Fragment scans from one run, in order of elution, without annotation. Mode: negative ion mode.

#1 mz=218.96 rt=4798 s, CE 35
• 160.85:100
• 161.92:6
• 175.04:2

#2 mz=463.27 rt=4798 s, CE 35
• 208.92:10
• 210.07:3
• 210.94:1
• 403.76:2
• 404.90:12
• 405.89:2
• 406.94:1
• 445.27:51
• 446.24:18
• 447.24:100
• 448.23:35
• 449.22:11
• 461.24:6
• 463.32:4

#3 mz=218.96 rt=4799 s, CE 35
• 161.00:100
• 161.88:6
• 175.00:4

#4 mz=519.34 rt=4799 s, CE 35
• 236.99:2
• 265.04:15
• 266.07:4
• 267.07:1
• 463.35:3
• 464.33:1
• 473.33:2
• 475.26:35
• 476.27:16
• 477.30:8
• 501.32:100
• 502.32:41
• 503.28:64
• 504.31:17
• 505.27:9
• 517.30:9
• 519.37:14

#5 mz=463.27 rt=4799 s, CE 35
• 208.89:13
• 209.96:3
• 220.99:1
• 371.32:1
• 403.82:2
• 404.85:14
• 405.94:2
• 406.97:1
• 445.26:53
• 446.47:30
• 447.27:100
• 448.24:41
• 449.25:8
• 461.23:5
• 463.30:3

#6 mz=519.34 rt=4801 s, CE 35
• 264.99:14
• 266.05:3
• 267.16:2
• 463.20:3
• 475.19:30
• 476.19:12
• 477.33:7
• 501.29:100
• 502.31:48
• 503.31:54
• 504.30:18
• 505.30:7
• 517.45:10
• 519.34:12

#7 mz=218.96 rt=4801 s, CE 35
• 160.86:100
• 161.87:7
• 174.89:3

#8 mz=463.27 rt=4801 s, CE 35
• 208.99:12
• 210.07:2
• 404.12:3
• 404.80:13
• 405.90:2
• 406.90:1
• 445.22:46
• 446.24:18
• 447.23:100
• 448.25:38
• 449.16:13
• 461.21:6
• 463.31:4

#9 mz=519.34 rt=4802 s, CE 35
• 222.87:1
• 262.93:1
• 265.10:12
• 266.03:2
• 266.81:2
• 471.81:2
• 473.01:4
• 474.12:7
• 475.18:29
• 476.14:19
• 477.22:6
• 478.27:2
• 488.97:1
• 499.60:3
• 501.24:100
• 502.30:33
• 503.28:43
• 504.34:15
• 505.52:5
• 517.34:10
• 519.08:14

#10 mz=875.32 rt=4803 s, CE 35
• 668.11:14
• 710.13:20
• 727.09:38
• 727.93:88
• 728.76:25
• 739.64:11
• 784.80:10
• 806.82:15
• 826.62:12
• 827.46:58
• 828.55:100
• 829.31:38
• 830.02:29
• 831.02:15
• 831.77:15
• 842.03:15
• 850.37:19
• 851.25:16
• 852.07:10
• 854.94:12
• 855.79:15
• 856.91:19

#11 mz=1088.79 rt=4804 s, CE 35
• 712.45:12
• 713.67:3
• 756.15:5
• 757.55:6
• 758.27:46
• 759.13:5
• 759.79:2
• 776.13:8
• 940.67:7
• 941.68:3
• 942.80:2
• 979.77:4
• 981.49:2
• 1040.62:9
• 1041.93:22
• 1042.53:100
• 1043.57:36
• 1044.72:2
• 1063.80:6
• 1069.29:3
• 1070.27:2
• 1071.22:2

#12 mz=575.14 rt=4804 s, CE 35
• 457.04:2
• 486.92:2
• 498.94:2
• 500.27:2
• 500.97:11
• 502.04:3
• 519.05:6
• 520.04:1
• 529.04:16
• 530.29:15
• 531.04:100
• 531.99:33

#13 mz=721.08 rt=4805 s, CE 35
• 530.97:2
• 573.11:7
• 574.31:4
• 575.04:38
• 576.00:13
• 577.09:1
• 602.87:5
• 604.02:2
• 631.87:1
• 644.85:14
• 645.80:5
• 646.90:60
• 647.96:24
• 673.14:3
• 674.28:3
• 674.88:25
• 675.86:19
• 676.81:100
• 677.82:34
• 698.25:2
• 702.05:2
• 703.81:1

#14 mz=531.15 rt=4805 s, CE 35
• 455.14:4
• 456.32:2
• 457.12:26
• 458.11:5
• 472.95:2
• 474.41:1
• 475.04:15
• 476.07:4
• 484.94:3
• 485.93:2
• 486.93:14
• 488.01:2
• 499.00:13
• 499.97:9
• 500.99:100
• 501.99:17
• 512.85:1
• 516.96:7
• 518.29:9
• 519.02:49
• 519.99:8

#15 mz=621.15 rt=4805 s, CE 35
• 474.82:1
• 573.05:13
• 574.25:17
• 575.01:100
• 576.07:10

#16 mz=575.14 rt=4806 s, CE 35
• 457.07:1
• 486.92:2
• 499.12:1
• 500.35:2
• 501.11:10
• 502.02:4
• 518.23:1
• 519.04:5
• 520.03:2
• 529.04:16
• 530.22:14
• 530.97:100
• 531.94:32

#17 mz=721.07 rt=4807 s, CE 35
• 531.09:3
• 572.98:7
• 573.88:2
• 574.97:39
• 576.03:15
• 602.96:3
• 603.94:1
• 630.81:2
• 644.92:9
• 645.98:6
• 646.97:63
• 647.93:24
• 673.00:1
• 674.80:28
• 676.04:21
• 676.83:100
• 677.81:35
• 696.16:1
• 697.03:2
• 703.73:1

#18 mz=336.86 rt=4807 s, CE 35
• 146.86:14
• 190.17:6
• 190.92:100
• 191.96:5
• 262.79:6
• 290.88:3
• 292.11:15
• 292.77:63
• 293.82:7
• 318.90:1

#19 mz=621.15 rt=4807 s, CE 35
• 546.72:1
• 573.03:14
• 574.32:21
• 575.01:100
• 576.09:14
• 578.49:1
• 590.19:1
• 591.32:1
• 592.31:1

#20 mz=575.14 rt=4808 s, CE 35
• 457.10:1
• 486.88:2
• 498.99:2
• 500.11:1
• 500.99:10
• 502.07:4
• 519.03:6
• 520.04:2
• 529.02:16
• 530.19:13
• 530.97:100
• 531.97:35
• 556.85:1

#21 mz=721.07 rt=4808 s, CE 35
• 530.95:3
• 573.05:11
• 574.16:6
• 575.02:39
• 576.06:14
• 603.07:4
• 603.91:2
• 630.71:2
• 631.89:2
• 644.92:12
• 646.09:11
• 646.96:62
• 647.92:27
• 672.96:3
• 674.78:32
• 675.98:35
• 676.84:100
• 677.80:37
• 697.02:2
• 697.90:1
• 699.10:2
• 703.47:2

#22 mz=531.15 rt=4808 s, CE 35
• 455.16:4
• 457.05:28
• 458.16:8
• 468.88:1
• 473.01:3
• 474.05:1
• 475.03:17
• 476.15:4
• 485.05:4
• 486.31:6
• 486.99:15
• 487.85:5
• 499.02:16
• 500.27:16
• 501.02:100
• 501.97:31
• 512.59:2
• 516.10:1
• 516.99:7
• 518.18:8
• 518.95:53
• 519.97:17

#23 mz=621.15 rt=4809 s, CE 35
• 473.83:1
• 529.97:3
• 531.08:2
• 572.45:1
• 573.14:13
• 574.31:20
• 575.00:100
• 576.04:14
• 577.24:1
• 577.92:1
• 589.72:1
• 590.89:2
• 591.99:1
• 601.76:1
• 602.78:2

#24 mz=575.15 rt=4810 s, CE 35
• 457.16:2
• 486.91:2
• 487.85:1
• 499.05:1
• 500.22:2
• 501.00:10
• 501.98:4
• 519.00:5
• 520.15:2
• 529.05:23
• 530.30:21
• 531.01:100
• 531.99:36

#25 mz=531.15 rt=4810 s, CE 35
• 419.24:1
• 455.19:5
• 456.07:1
• 457.08:27
• 458.20:6
• 469.17:1
• 473.04:3
• 473.96:1
• 475.04:17
• 476.11:4
• 484.96:4
• 486.08:5
• 486.95:15
• 487.91:3
• 499.01:15
• 500.28:17
• 501.03:100
• 502.01:19
• 516.98:8
• 518.23:8
• 519.03:53
• 519.99:9

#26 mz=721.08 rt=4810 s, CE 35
• 531.08:2
• 572.98:9
• 574.31:7
• 575.01:33
• 575.98:11
• 603.03:3
• 629.89:3
• 630.84:2
• 644.91:9
• 646.14:11
• 646.92:44
• 647.90:22
• 672.48:2
• 673.24:2
• 674.20:3
• 674.89:26
• 675.97:28
• 676.88:100
• 677.89:32
• 689.93:2
• 703.32:2
• 704.30:1

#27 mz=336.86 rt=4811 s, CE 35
• 146.79:15
• 190.14:8
• 190.83:100
• 191.89:6
• 262.04:2
• 262.83:5
• 290.88:6
• 291.92:14
• 292.76:71
• 293.79:9
• 317.69:1
• 318.89:4

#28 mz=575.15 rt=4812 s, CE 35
• 457.08:2
• 475.06:1
• 487.03:2
• 498.93:2
• 500.28:2
• 501.01:9
• 502.10:3
• 519.01:6
• 520.04:2
• 529.05:26
• 530.28:20
• 531.02:100
• 531.98:28

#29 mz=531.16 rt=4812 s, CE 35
• 455.04:4
• 456.15:2
• 457.12:25
• 458.22:7
• 468.92:2
• 472.95:4
• 474.98:17
• 475.99:4
• 484.85:3
• 486.12:4
• 486.90:16
• 487.93:3
• 488.84:1
• 499.02:12
• 500.13:11
• 501.00:100
• 501.97:31
• 511.91:1
• 513.86:2
• 516.97:5
• 518.97:58
• 520.10:18

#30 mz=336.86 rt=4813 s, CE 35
• 146.87:11
• 190.83:100
• 191.89:7
• 261.80:1
• 262.73:7
• 290.79:5
• 291.70:14
• 292.69:71
• 293.82:8
• 308.70:1
• 317.40:2
• 318.77:5
• 319.83:2

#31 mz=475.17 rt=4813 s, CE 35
• 220.85:13
• 375.78:3
• 427.12:4
• 428.14:4
• 429.17:65
• 430.11:26
• 431.06:10
• 431.97:4
• 446.72:23
• 447.75:5
• 453.12:20
• 454.23:9
• 455.12:52
• 456.07:20
• 457.05:100
• 458.07:23
• 459.12:3
• 467.05:4
• 469.08:5
• 471.02:4
• 473.04:14
• 475.00:28

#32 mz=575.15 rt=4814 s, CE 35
• 457.16:2
• 487.05:1
• 499.17:1
• 500.40:3
• 501.07:10
• 502.03:5
• 518.26:1
• 519.03:5
• 520.06:2
• 529.02:29
• 530.30:23
• 531.01:100
• 531.99:36

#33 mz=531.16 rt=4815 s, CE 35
• 455.05:4
• 457.00:33
• 458.10:8
• 468.94:2
• 472.18:2
• 472.91:5
• 474.98:17
• 476.06:6
• 484.87:4
• 486.19:8
• 486.95:12
• 487.56:5
• 488.33:5
• 499.01:14
• 500.24:18
• 501.04:100
• 502.03:31
• 512.94:3
• 516.90:9
• 518.15:9
• 518.95:53
• 519.93:17

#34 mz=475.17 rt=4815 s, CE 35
• 220.88:14
• 375.96:3
• 427.25:3
• 429.14:69
• 430.09:34
• 431.01:12
• 431.93:4
• 446.68:26
• 447.78:7
• 453.06:22
• 454.11:9
• 455.07:53
• 456.27:30
• 457.12:100
• 458.07:29
• 459.20:4
• 467.08:4
• 468.06:5
• 469.11:4
• 470.99:7
• 473.10:14
• 475.09:31

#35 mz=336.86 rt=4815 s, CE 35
• 146.12:1
• 146.89:13
• 189.96:7
• 190.90:100
• 191.90:8
• 261.74:2
• 262.71:6
• 278.82:1
• 291.01:7
• 291.87:14
• 292.77:72
• 293.81:11
• 294.87:1
• 305.45:1
• 317.67:2
• 318.92:5

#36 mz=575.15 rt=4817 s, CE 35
• 456.96:2
• 475.10:1
• 498.97:2
• 500.05:1
• 501.02:9
• 502.17:4
• 518.99:6
• 519.96:2
• 526.89:1
• 529.02:27
• 530.14:16
• 530.99:100
• 531.97:36

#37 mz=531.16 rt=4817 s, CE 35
• 455.21:3
• 456.47:4
• 457.08:24
• 458.04:10
• 469.15:3
• 472.77:7
• 475.02:20
• 476.06:5
• 484.06:2
• 485.01:5
• 486.08:7
• 486.99:15
• 487.92:6
• 499.00:14
• 500.23:21
• 501.03:100
• 502.02:33
• 512.42:2
• 517.00:7
• 518.15:7
• 518.98:56
• 519.97:17

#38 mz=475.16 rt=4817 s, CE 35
• 220.78:13
• 401.42:3
• 416.61:3
• 427.02:4
• 427.85:3
• 429.13:62
• 430.10:24
• 431.06:11
• 445.65:3
• 446.79:21
• 447.85:8
• 453.06:21
• 454.08:11
• 455.04:54
• 456.12:26
• 457.11:100
• 458.08:31
• 467.05:4
• 469.05:5
• 471.03:4
• 473.14:14
• 475.05:28

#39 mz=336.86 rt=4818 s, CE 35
• 146.86:12
• 189.22:1
• 190.82:100
• 191.83:5
• 262.84:4
• 281.02:1
• 290.86:6
• 291.77:11
• 292.74:72
• 293.84:8
• 317.70:2
• 318.79:5

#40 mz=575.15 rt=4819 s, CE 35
• 426.43:1
• 457.08:1
• 475.08:1
• 487.04:2
• 499.20:2
• 500.31:1
• 501.04:10
• 502.00:4
• 516.94:1
• 519.03:6
• 519.82:2
• 527.32:2
• 528.51:4
• 529.11:21
• 530.14:21
• 530.98:100
• 532.00:33
• 543.89:2
• 546.34:1
• 547.32:1
• 556.73:1

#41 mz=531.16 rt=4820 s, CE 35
• 457.06:26
• 458.21:11
• 472.74:13
• 473.89:3
• 474.95:19
• 476.01:5
• 483.63:4
• 484.89:5
• 486.01:8
• 487.00:18
• 487.90:6
• 499.01:17
• 500.11:12
• 501.01:100
• 502.02:29
• 511.65:4
• 512.85:3
• 516.99:6
• 518.16:6
• 519.01:49
• 520.03:14
• 529.19:3

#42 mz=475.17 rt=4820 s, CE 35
• 220.91:9
• 375.91:4
• 416.82:3
• 427.03:5
• 428.05:4
• 429.13:68
• 430.05:38
• 431.04:12
• 432.03:8
• 445.21:4
• 446.75:23
• 447.78:6
• 453.10:24
• 454.20:11
• 455.12:44
• 456.25:28
• 457.11:100
• 458.08:29
• 459.12:4
• 471.10:5
• 473.07:13
• 475.00:33

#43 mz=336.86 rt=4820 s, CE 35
• 145.80:1
• 146.86:9
• 147.86:1
• 190.83:100
• 191.91:6
• 245.89:1
• 247.88:1
• 261.86:2
• 262.67:6
• 277.70:1
• 279.05:1
• 280.03:1
• 290.87:7
• 291.94:14
• 292.75:62
• 293.81:9
• 306.08:2
• 307.86:2
• 308.94:2
• 317.23:2
• 318.75:7
• 336.54:2

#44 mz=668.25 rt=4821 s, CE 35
• 202.13:18
• 262.11:100
• 360.12:16
• 401.99:18
• 404.16:20
• 405.14:29
• 446.98:97
• 447.91:26
• 464.99:68
• 465.91:24
• 477.79:22
• 522.76:23
• 608.82:25
• 610.78:19
• 620.60:15
• 621.89:45
• 622.81:30
• 623.81:15
• 624.66:20
• 626.07:29
• 648.87:15
• 650.91:21

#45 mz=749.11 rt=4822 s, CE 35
• 500.97:4
• 501.97:2
• 518.95:3
• 658.90:5
• 659.93:3
• 661.00:3
• 674.31:2
• 674.97:7
• 676.04:4
• 679.50:2
• 688.78:3
• 689.93:2
• 690.85:3
• 700.89:4
• 701.84:6
• 702.86:20
• 703.60:52
• 704.79:100
• 705.89:31
• 706.96:3
• 730.40:2
• 731.73:3

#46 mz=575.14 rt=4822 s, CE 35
• 426.15:2
• 486.94:3
• 501.05:12
• 502.07:5
• 516.76:4
• 517.93:3
• 519.01:6
• 520.00:2
• 527.04:2
• 529.11:28
• 530.25:24
• 531.00:100
• 531.96:34
• 532.69:2
• 543.89:2
• 544.85:1
• 546.78:2
• 555.75:2
• 556.75:3
• 557.69:2
• 567.10:2
• 573.31:1

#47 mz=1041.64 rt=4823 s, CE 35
• 545.27:5
• 587.18:6
• 631.20:89
• 712.48:10
• 821.07:2
• 822.05:2
• 857.19:100
• 894.89:4
• 896.14:2
• 930.50:2
• 955.23:3
• 971.68:2
• 973.63:3
• 986.06:3
• 993.47:6
• 994.26:6
• 995.16:8
• 995.97:5
• 996.89:3
• 1014.46:5
• 1021.19:3
• 1022.60:3

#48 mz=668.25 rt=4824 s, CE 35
• 202.10:15
• 244.05:19
• 262.04:79
• 360.14:11
• 402.04:19
• 403.97:30
• 405.09:39
• 446.99:100
• 448.14:20
• 464.90:86
• 465.94:19
• 522.96:16
• 608.67:59
• 609.87:24
• 610.74:35
• 611.80:10
• 621.04:15
• 621.86:34
• 622.86:22
• 623.70:13
• 626.03:35
• 648.64:14

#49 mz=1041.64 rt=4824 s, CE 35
• 404.16:2
• 545.16:5
• 587.31:4
• 631.28:100
• 712.43:6
• 718.77:3
• 719.67:2
• 819.59:3
• 821.88:5
• 857.36:95
• 894.69:4
• 971.95:3
• 973.09:3
• 993.50:7
• 994.53:5
• 995.45:3
• 996.38:5
• 997.13:2
• 1017.00:2
• 1021.73:3
• 1023.01:16
• 1027.72:4

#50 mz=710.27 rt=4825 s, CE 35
• 261.99:15
• 304.04:7
• 321.76:37
• 422.84:12
• 465.05:64
• 466.07:6
• 506.97:100
• 507.99:6
• 524.91:59
• 608.08:35
• 609.11:7
• 621.10:7
• 625.86:8
• 652.67:34
• 653.80:17
• 662.51:13
• 663.86:14
• 664.79:23
• 665.89:14
• 667.01:14
• 672.90:6
• 691.38:6

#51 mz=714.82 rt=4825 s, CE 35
• 459.33:4
• 460.29:1
• 492.89:4
• 494.79:2
• 591.27:4
• 598.71:2
• 599.82:1
• 603.19:2
• 654.71:60
• 655.93:24
• 656.76:100
• 657.73:33
• 658.83:9
• 667.11:5
• 668.13:2
• 668.87:3
• 669.55:1
• 670.59:2
• 671.56:1
• 696.75:1

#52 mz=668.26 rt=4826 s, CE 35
• 202.06:15
• 243.99:10
• 261.98:84
• 303.99:14
• 402.04:18
• 404.01:28
• 405.04:35
• 445.62:10
• 446.93:100
• 448.01:27
• 465.00:91
• 466.02:17
• 477.74:13
• 522.77:21
• 608.58:58
• 609.69:26
• 610.63:64
• 611.73:13
• 621.80:37
• 622.73:19
• 624.60:10
• 626.07:30

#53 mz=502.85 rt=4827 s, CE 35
• 258.74:10
• 260.10:1
• 260.94:11
• 280.65:5
• 282.86:4
• 316.86:25
• 318.70:31
• 319.82:3
• 321.01:1
• 356.73:2
• 442.73:59
• 443.74:11
• 444.73:100
• 445.69:15
• 446.80:8
• 456.73:9
• 457.91:4
• 458.73:9
• 459.63:4
• 482.94:1
• 484.31:1
• 485.69:1

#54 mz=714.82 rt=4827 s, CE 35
• 459.10:1
• 492.63:3
• 493.90:1
• 494.85:2
• 591.27:2
• 598.90:2
• 603.08:2
• 654.67:58
• 655.92:28
• 656.72:100
• 657.69:32
• 658.74:7
• 667.24:4
• 668.04:1
• 668.68:2
• 669.61:3
• 670.74:2
• 695.58:1

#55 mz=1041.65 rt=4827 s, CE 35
• 404.21:2
• 452.33:2
• 545.20:4
• 587.24:4
• 631.12:100
• 631.79:2
• 712.52:1
• 714.41:1
• 718.77:2
• 719.90:1
• 817.46:2
• 821.90:4
• 857.24:95
• 972.15:2
• 973.24:2
• 993.48:4
• 994.53:4
• 995.60:4
• 996.69:3
• 1015.21:3
• 1021.32:1
• 1022.49:3

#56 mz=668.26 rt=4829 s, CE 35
• 202.03:12
• 244.09:9
• 262.02:61
• 401.96:17
• 403.87:27
• 405.18:23
• 446.92:100
• 447.99:15
• 464.96:83
• 465.97:12
• 477.76:8
• 522.82:7
• 608.02:7
• 608.79:56
• 609.80:21
• 610.70:44
• 621.88:23
• 622.79:15
• 624.65:11
• 626.04:21
• 627.20:7
• 648.54:8

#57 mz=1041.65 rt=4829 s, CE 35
• 404.14:2
• 452.07:1
• 545.26:5
• 587.40:2
• 631.15:100
• 717.96:2
• 718.82:2
• 720.85:1
• 818.50:1
• 819.93:2
• 821.95:2
• 857.30:92
• 973.26:2
• 993.54:2
• 995.41:4
• 997.63:1
• 1010.23:1
• 1016.87:4
• 1022.31:1

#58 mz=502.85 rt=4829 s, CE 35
• 258.93:10
• 260.80:10
• 280.83:5
• 282.92:3
• 316.80:26
• 317.79:3
• 318.85:30
• 319.90:2
• 356.83:1
• 412.28:1
• 432.72:1
• 442.81:60
• 444.01:16
• 444.81:100
• 445.78:14
• 446.78:1
• 456.74:8
• 457.93:4
• 458.82:8
• 459.87:3

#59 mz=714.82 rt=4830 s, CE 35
• 459.20:1
• 492.82:4
• 494.17:1
• 494.92:3
• 591.25:2
• 598.74:2
• 654.74:61
• 655.85:25
• 656.75:100
• 657.72:33
• 658.72:8
• 667.29:3
• 668.60:4
• 669.65:1
• 670.70:1

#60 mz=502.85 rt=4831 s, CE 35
• 258.80:10
• 260.84:11
• 280.92:4
• 282.87:3
• 316.86:24
• 317.86:3
• 318.84:25
• 320.01:2
• 442.86:58
• 443.79:10
• 444.77:100
• 445.71:17
• 446.86:1
• 456.71:6
• 457.82:3
• 458.80:9
• 459.82:2
• 484.87:1

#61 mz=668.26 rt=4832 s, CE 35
• 202.09:13
• 243.97:10
• 262.03:91
• 360.05:9
• 401.96:13
• 403.80:28
• 405.15:32
• 446.27:10
• 446.96:100
• 447.99:21
• 465.00:72
• 465.92:12
• 477.83:11
• 608.20:15
• 608.80:61
• 609.77:21
• 610.78:57
• 611.67:18
• 621.81:19
• 622.70:18
• 626.11:27
• 648.72:9

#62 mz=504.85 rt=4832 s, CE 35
• 258.92:3
• 260.94:13
• 262.87:6
• 280.95:2
• 282.83:6
• 284.91:1
• 316.80:5
• 318.79:34
• 319.73:2
• 320.89:14
• 321.85:1
• 444.81:100
• 445.78:16
• 446.79:70
• 447.81:10
• 448.84:1
• 458.81:9
• 459.89:3
• 460.73:6
• 461.71:2

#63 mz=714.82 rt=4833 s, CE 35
• 492.74:3
• 494.78:4
• 598.90:1
• 654.68:57
• 655.72:15
• 656.74:100
• 657.70:26
• 658.81:21
• 667.55:1
• 668.69:2
• 669.50:1
• 670.73:1

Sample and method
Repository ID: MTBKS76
